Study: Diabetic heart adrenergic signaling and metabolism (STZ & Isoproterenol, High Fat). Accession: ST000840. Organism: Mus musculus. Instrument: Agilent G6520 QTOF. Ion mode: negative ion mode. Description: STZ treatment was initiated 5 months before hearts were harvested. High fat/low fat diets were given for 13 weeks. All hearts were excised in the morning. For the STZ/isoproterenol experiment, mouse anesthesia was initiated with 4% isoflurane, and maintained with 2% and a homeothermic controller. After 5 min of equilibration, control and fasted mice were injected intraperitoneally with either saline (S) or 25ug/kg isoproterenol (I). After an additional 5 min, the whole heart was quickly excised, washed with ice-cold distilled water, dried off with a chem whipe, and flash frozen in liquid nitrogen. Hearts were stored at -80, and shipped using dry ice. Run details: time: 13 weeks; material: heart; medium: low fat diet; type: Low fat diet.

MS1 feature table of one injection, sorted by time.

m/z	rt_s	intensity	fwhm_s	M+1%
930.496	614	8.5e2	8	-
360.108	615	2.5e3	12	-
215.024	615	1.2e3	11	-
670.552	615	8.5e2	17	-
871.529	616	4.2e3	35	-
325.020	616	1.6e3	19	-
214.031	617	2.6e3	13	-
985.450	617	1.0e3	27	-
343.204	617	9.1e2	11	-
988.444	617	8.8e2	25	55
137.028	618	1.5e3	29	-
819.545	618	1.3e3	118	-
628.519	618	1.2e3	82	-
504.606	618	1.2e3	19	-
187.097	618	1.1e3	12	-
96.915	618	9.6e2	27	-
795.523	618	8.2e2	26	-
833.503	618	8.1e2	22	-
367.227	619	1.5e3	21	-
987.448	619	8.6e2	24	-
564.563	619	8.4e2	15	-
134.887	620	4.3e3	35	-
209.013	620	2.4e3	10	-
135.021	620	2.1e3	13	-
328.741	620	1.9e3	17	-
442.117	620	1.7e3	28	-
442.659	620	1.6e3	15	-
260.135	620	1.5e3	10	-
703.480	620	1.3e3	23	52
274.039	620	1.2e3	29	-
562.565	620	1.1e3	19	-
152.926	620	9.0e2	29	-
194.895	620	8.3e2	20	-
247.028	621	3.2e3	24	13
345.075	621	1.1e3	26	-
163.014	621	9.5e2	14	-
765.503	621	9.2e2	38	-
162.829	621	8.4e2	23	-
926.489	622	3.7e3	22	53
283.067	622	2.9e3	9	-
